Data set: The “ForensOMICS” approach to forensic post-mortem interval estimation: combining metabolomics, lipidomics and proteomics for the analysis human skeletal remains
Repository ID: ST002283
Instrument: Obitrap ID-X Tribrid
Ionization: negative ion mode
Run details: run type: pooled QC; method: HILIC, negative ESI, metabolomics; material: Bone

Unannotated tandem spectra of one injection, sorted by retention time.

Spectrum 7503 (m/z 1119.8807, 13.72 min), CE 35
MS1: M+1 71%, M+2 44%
118.132  2, 158.016  2, 242.864  2, 266.793  2, 316.764  2, 321.114  3, 329.089  3, 362.416  3, 454.875  3, 687.484  3, 916.991  3, 923.771  4, 941.779  100, 1055.864  8

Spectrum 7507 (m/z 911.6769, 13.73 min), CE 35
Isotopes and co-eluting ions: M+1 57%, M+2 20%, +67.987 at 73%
144.006  69, 180.097  65, 210.944  76, 233.870  80, 251.266  75, 519.438  100

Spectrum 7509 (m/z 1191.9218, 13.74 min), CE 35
121.978  9, 132.042  8, 164.080  9, 164.138  9, 176.781  14, 181.900  10, 305.186  12, 348.812  14, 389.780  12, 759.518  17, 997.785  30, 1013.819  100, 1055.865  96, 1086.793  13

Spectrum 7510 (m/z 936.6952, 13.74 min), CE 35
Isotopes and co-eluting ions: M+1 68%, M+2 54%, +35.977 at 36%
110.039  48, 134.012  65, 159.003  68, 201.188  77, 242.013  82, 626.316  100, 734.354  92, 918.985  84

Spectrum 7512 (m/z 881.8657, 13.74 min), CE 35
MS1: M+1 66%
255.232  27, 278.088  9, 283.262  33, 297.872  9, 332.241  10, 510.406  10, 692.742  10, 835.654  17, 881.865  100

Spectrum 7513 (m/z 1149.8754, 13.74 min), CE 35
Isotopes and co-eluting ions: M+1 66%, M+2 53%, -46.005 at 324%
120.042  5, 122.014  4, 145.875  6, 166.092  6, 172.936  7, 200.040  7, 209.942  6, 222.839  6, 233.940  7, 285.084  6, 438.234  7, 506.926  8, 506.968  8, 676.982  7, 759.526  9, 997.788  22, 1013.820  100

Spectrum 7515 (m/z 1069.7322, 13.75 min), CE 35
122.087  26, 147.147  28, 200.831  22, 257.156  25, 264.851  27, 287.851  24, 389.780  28, 434.408  26, 510.854  27, 548.895  31, 692.592  32, 765.300  29, 891.623  100, 909.651  32, 933.671  30, 941.779  39, 942.015  31, 1023.730  89

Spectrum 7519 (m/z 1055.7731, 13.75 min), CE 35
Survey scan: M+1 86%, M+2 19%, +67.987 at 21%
110.124  50, 112.985  75, 116.013  51, 128.897  68, 138.888  62, 170.113  73, 171.025  58, 466.393  85, 470.412  83, 649.321  89, 1009.762  100

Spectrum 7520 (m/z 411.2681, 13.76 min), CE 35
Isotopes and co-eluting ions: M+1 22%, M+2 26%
78.918  100, 158.842  27, 165.872  29, 187.988  30, 399.825  29

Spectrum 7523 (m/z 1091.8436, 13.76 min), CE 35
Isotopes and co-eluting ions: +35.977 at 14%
122.061  74, 122.843  66, 122.908  74, 128.087  67, 132.108  80, 145.876  75, 168.088  84, 201.880  100, 222.030  96, 736.101  100

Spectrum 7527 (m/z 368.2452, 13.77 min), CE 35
62.089  29, 111.893  31, 117.116  29, 178.099  31, 224.076  81, 296.096  84, 324.090  100

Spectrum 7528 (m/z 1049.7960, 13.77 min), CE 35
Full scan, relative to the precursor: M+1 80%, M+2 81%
106.007  58, 109.030  48, 111.147  54, 122.095  68, 130.129  72, 143.029  61, 150.069  60, 151.966  62, 181.219  70, 188.882  72, 284.145  90, 348.060  83, 450.068  89, 778.937  100, 954.697  86

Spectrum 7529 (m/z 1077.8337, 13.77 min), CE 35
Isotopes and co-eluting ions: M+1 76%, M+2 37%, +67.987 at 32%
111.880  2, 202.843  5, 276.721  5, 590.484  4, 941.780  100, 1013.828  9

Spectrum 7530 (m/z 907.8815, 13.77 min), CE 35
104.064  10, 127.890  11, 127.997  10, 132.940  13, 155.904  15, 189.783  15, 218.164  15, 463.930  16, 907.882  100

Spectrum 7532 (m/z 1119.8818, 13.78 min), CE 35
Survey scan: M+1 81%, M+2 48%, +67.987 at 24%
122.070  4, 122.075  3, 153.124  4, 191.773  3, 206.098  3, 261.886  4, 297.266  4, 306.249  4, 399.880  4, 676.413  5, 941.777  16, 942.700  3, 942.783  100, 1056.864  10

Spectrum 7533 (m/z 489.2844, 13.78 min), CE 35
68.995  49, 85.950  23, 112.985  100, 121.994  23, 160.938  22, 164.926  46, 176.130  23, 181.047  24, 206.202  19, 217.861  19, 234.155  24, 315.687  24, 437.370  24

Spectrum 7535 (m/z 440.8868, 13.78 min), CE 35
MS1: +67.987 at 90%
96.982  9, 146.960  29, 174.955  83, 239.846  11, 243.760  9, 276.921  10, 304.913  100, 385.004  10

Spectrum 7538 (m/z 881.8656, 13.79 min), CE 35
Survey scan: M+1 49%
109.852  8, 122.027  15, 132.038  10, 138.913  10, 195.228  12, 228.895  13, 255.231  28, 283.262  26, 326.892  17, 389.053  17, 476.772  15, 543.557  19, 563.637  16, 632.741  15, 703.563  17, 806.056  17, 881.865  100

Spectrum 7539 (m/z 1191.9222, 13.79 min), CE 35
234.770  7, 275.092  8, 294.219  7, 415.720  8, 446.445  7, 781.095  7, 859.892  7, 941.783  11, 997.792  19, 1013.818  100, 1025.820  7, 1055.866  77

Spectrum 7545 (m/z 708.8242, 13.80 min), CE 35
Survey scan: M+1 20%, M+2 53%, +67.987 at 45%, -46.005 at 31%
87.112  49, 164.927  61, 174.956  100, 204.843  35, 232.915  41, 247.962  42, 302.336  43, 312.121  41, 368.890  54, 422.041  53

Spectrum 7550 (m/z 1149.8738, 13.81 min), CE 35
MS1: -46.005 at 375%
108.924  6, 120.929  8, 128.859  9, 136.014  8, 218.971  10, 235.823  11, 236.081  9, 264.018  10, 283.030  9, 300.815  9, 546.166  12, 619.484  11, 746.368  11, 910.465  11, 948.350  11, 998.793  21, 1014.822  100

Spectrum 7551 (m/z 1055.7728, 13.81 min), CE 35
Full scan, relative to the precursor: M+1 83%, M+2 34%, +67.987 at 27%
112.985  57, 128.900  40, 193.048  53, 201.092  48, 211.889  59, 259.229  60, 262.797  58, 303.998  54, 309.202  58, 394.698  52, 509.488  51, 513.310  55, 523.211  56, 526.473  56, 543.585  54, 674.776  62, 792.020  65, 941.779  100, 953.098  66

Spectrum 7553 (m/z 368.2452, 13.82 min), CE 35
63.930  29, 102.129  30, 115.860  25, 118.075  27, 122.141  33, 143.941  33, 224.077  31, 296.097  70, 324.092  100

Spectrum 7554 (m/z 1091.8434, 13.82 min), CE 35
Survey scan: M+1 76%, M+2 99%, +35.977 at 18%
107.944  43, 122.091  49, 125.957  36, 155.865  52, 194.779  52, 273.827  53, 500.049  52, 600.210  63, 630.641  67, 775.959  58, 804.996  61, 913.749  100

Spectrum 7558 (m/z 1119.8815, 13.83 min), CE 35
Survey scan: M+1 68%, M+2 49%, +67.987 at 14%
117.017  2, 121.996  3, 172.824  3, 182.948  2, 304.131  3, 429.095  3, 687.481  4, 941.780  100, 1055.870  9

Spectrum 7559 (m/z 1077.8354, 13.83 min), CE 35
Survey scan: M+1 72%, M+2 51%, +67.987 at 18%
123.058  4, 139.911  4, 199.776  5, 239.910  5, 245.175  5, 255.839  5, 387.265  5, 756.981  6, 805.769  5, 871.158  5, 941.784  7, 942.783  100, 1014.820  12

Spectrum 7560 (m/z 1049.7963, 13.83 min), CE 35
151.177  52, 152.927  58, 152.934  58, 270.294  78, 285.225  84, 289.022  71, 383.781  87, 403.487  85, 445.929  73, 854.059  100, 891.891  91, 948.924  81

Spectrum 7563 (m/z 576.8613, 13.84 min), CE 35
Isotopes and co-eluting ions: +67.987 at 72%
87.062  12, 93.041  13, 120.117  13, 122.118  15, 122.874  15, 159.140  14, 174.955  96, 184.855  13, 246.883  13, 304.913  100, 366.124  14, 457.785  13

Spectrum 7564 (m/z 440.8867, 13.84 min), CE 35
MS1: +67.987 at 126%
68.050  11, 88.983  10, 102.969  11, 146.960  40, 174.955  100, 211.139  14, 278.332  13, 299.344  12, 304.912  98

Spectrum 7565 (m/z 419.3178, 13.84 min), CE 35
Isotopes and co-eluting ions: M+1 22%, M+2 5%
72.877  30, 82.867  29, 148.949  79, 187.175  35, 216.935  35, 357.281  100
